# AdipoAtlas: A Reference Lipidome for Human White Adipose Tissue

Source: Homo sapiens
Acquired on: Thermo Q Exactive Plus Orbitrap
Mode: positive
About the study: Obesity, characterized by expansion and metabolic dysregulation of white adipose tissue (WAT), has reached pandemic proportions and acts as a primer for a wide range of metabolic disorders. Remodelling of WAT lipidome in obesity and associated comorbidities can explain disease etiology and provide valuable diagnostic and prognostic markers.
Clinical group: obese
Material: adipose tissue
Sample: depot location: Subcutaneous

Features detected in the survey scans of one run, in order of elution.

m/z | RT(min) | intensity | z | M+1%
741.531 | 7.92 | 1.4e6 | 1 | 40
383.789 | 7.92 | 9.6e5 | 2 | 40
175.892 | 7.92 | 8.4e5 | - | -
732.037 | 7.92 | 5.1e5 | 1 | 57
518.819 | 7.92 | 4.7e5 | - | -
176.142 | 7.92 | 3.7e5 | - | -
165.051 | 7.93 | 1.3e6 | - | -
721.540 | 7.93 | 8.2e5 | 2 | 75
573.708 | 7.93 | 6.8e5 | - | -
1073.832 | 7.93 | 4.9e5 | 2 | 84
851.545 | 7.93 | 4.7e5 | - | -
401.762 | 7.93 | 4.4e5 | 2 | 50
724.054 | 7.93 | 3.1e5 | - | -
802.547 | 7.93 | 2.7e5 | - | -
599.362 | 7.93 | 2.4e5 | - | -
370.257 | 7.94 | 1.1e6 | 2 | 50
364.257 | 7.95 | 3.6e5 | - | -
715.540 | 7.96 | 4.1e5 | 2 | 56
732.536 | 7.96 | 3.3e5 | - | -
739.515 | 7.96 | 2.4e5 | 1 | 46
428.374 | 7.97 | 1.5e6 | 1 | 25
158.013 | 7.97 | 1.1e6 | - | -
164.128 | 7.97 | 9.0e5 | - | -
401.266 | 7.97 | 4.2e5 | - | -
165.051 | 7.98 | 1.5e6 | - | -
711.541 | 7.98 | 9.6e5 | 1 | 39
687.544 | 7.98 | 6.9e5 | 1 | 37
709.034 | 7.98 | 5.8e5 | - | -
364.759 | 7.98 | 2.5e5 | - | -
214.095 | 7.98 | 5.1e5 | - | -
636.497 | 7.98 | 4.4e5 | - | -
357.249 | 7.99 | 9.4e5 | 2 | 45
721.586 | 7.99 | 4.9e5 | 1 | 46
377.762 | 7.99 | 4.5e5 | 2 | 66
574.377 | 7.99 | 3.6e5 | - | -
673.528 | 8.00 | 2.8e6 | 1 | 36
708.532 | 8.00 | 6.4e5 | 1 | 32
486.255 | 8.00 | 2.7e5 | - | -
369.774 | 8.00 | 2.6e5 | - | -
386.749 | 8.00 | 2.4e5 | - | -
713.500 | 8.01 | 4.1e5 | 1 | 38
159.970 | 8.02 | 1.6e6 | - | -
563.347 | 8.03 | 9.6e5 | - | -
661.528 | 8.03 | 9.5e5 | 1 | 51
603.394 | 8.04 | 4.0e5 | 3 | 77
508.377 | 8.05 | 2.4e6 | 1 | 29
424.342 | 8.05 | 1.9e6 | 1 | 29
895.571 | 8.05 | 2.8e5 | 2 | 72
719.570 | 8.06 | 1.6e6 | 1 | 46
603.059 | 8.06 | 5.2e5 | 1 | 28
228.069 | 8.06 | 4.8e5 | - | -
694.517 | 8.06 | 3.3e5 | 2 | 84
414.358 | 8.06 | 2.5e5 | - | -
745.481 | 8.06 | 2.4e5 | - | -
158.013 | 8.07 | 1.5e6 | - | -
372.733 | 8.07 | 4.0e5 | 2 | 31
343.233 | 8.08 | 1.5e6 | 2 | 35
363.747 | 8.08 | 7.3e5 | 2 | 44
666.486 | 8.08 | 2.9e5 | 1 | 26
159.970 | 8.09 | 1.6e6 | - | -
685.468 | 8.09 | 1.0e6 | 1 | 43
650.522 | 8.09 | 6.6e5 | - | -
717.554 | 8.09 | 4.5e5 | 1 | 49
355.758 | 8.10 | 2.7e5 | - | -
214.084 | 8.11 | 5.3e5 | - | -
262.982 | 8.13 | 4.2e5 | - | -
544.340 | 8.14 | 2.2e6 | 1 | 33
494.361 | 8.14 | 4.9e5 | 1 | 35
223.097 | 8.14 | 3.9e5 | - | -
398.327 | 8.15 | 1.5e6 | 1 | 29
210.059 | 8.15 | 8.5e5 | - | -
222.005 | 8.15 | 5.5e5 | - | -
837.682 | 8.15 | 4.3e5 | - | -
586.835 | 8.15 | 3.3e5 | - | -
566.322 | 8.15 | 3.1e5 | - | -
562.328 | 8.15 | 2.3e5 | 1 | 39
280.954 | 8.16 | 2.7e5 | - | -
546.354 | 8.17 | 1.3e6 | 1 | 27
214.095 | 8.19 | 4.4e5 | - | -
502.327 | 8.21 | 1.7e6 | 1 | 26
482.352 | 8.21 | 6.3e5 | 1 | 15
284.177 | 8.21 | 3.3e5 | 2 | 38
506.325 | 8.21 | 2.9e5 | - | -
528.394 | 8.22 | 1.4e6 | - | -
180.979 | 8.22 | 1.3e6 | - | -
567.356 | 8.22 | 8.4e5 | 1 | 37
518.302 | 8.22 | 5.4e5 | 1 | 27
158.013 | 8.23 | 1.9e6 | - | -
159.970 | 8.23 | 1.6e6 | - | -
370.295 | 8.23 | 1.1e6 | 1 | 18
588.384 | 8.23 | 6.8e5 | 3 | 74
198.989 | 8.23 | 3.6e5 | - | -
388.218 | 8.24 | 4.2e5 | - | -
510.356 | 8.26 | 2.9e5 | 1 | 28
572.371 | 8.27 | 3.3e5 | - | -
372.311 | 8.28 | 1.4e6 | 1 | 23
550.387 | 8.28 | 4.9e5 | - | -
478.330 | 8.28 | 4.2e5 | 1 | 27
569.344 | 8.29 | 3.4e5 | - | -
540.331 | 8.30 | 1.4e6 | 2 | 49
